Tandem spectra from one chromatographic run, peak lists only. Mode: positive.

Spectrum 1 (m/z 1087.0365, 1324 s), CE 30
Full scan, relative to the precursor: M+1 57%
490.5205		100;
719.7549		93;
145.0187		89;
220.7735		81;
306.2647		74

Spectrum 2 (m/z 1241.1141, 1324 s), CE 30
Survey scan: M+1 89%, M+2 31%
577.5172		100;
435.5008		64;
383.9791		59

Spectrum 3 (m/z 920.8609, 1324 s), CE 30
621.5861		100;
287.8257		67;
96.9099		60;
183.2074		58

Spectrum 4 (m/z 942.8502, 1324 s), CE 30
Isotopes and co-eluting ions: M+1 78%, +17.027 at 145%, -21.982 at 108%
216.4609		100;
412.2866		95;
98.9362		93;
172.6351		89;
156.7759		86

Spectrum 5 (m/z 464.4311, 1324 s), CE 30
74.0963		100;
88.1118		8;
224.4984		5;
85.3023		5;
224.4662		5;
125.1414		5

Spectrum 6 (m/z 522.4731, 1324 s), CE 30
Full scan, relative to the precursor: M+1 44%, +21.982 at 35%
88.1122		100;
162.2583		78;
453.1029		66;
115.7619		65;
211.4906		61;
167.2312		60;
186.2995		58;
66.2460		52

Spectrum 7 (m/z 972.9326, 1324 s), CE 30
123.0501		100;
270.6162		96;
463.8742		88;
159.3614		84;
102.8362		83

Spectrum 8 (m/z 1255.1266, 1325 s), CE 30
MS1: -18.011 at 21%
797.5908		100;
626.5359		91;
177.1619		86;
294.2994		85

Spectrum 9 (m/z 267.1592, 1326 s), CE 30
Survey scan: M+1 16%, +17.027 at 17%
51.1854		100;
79.5978		90;
91.2403		84;
71.4186		81

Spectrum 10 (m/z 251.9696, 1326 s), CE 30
102.1276		100;
201.8908		20;
114.7373		18;
84.1899		16;
76.4711		16;
54.7011		16

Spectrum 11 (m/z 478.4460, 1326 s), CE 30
88.1119		100;
89.1152		2

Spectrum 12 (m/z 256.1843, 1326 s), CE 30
256.1849		100;
194.0095		68;
127.9067		50;
55.9499		48

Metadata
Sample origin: Caenorhabditis elegans
Acquired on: Thermo Orbitrap ID-X Tribrid
Study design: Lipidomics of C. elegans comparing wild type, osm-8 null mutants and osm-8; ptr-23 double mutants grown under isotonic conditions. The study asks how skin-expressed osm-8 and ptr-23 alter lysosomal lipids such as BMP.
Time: day 1 adult
Genotype: wild type
Material: whole worms (day 1 adults)
Medium: NGM plates with OP50, 51 mM NaCl
Method: positive mode lipidomics, C18
Title: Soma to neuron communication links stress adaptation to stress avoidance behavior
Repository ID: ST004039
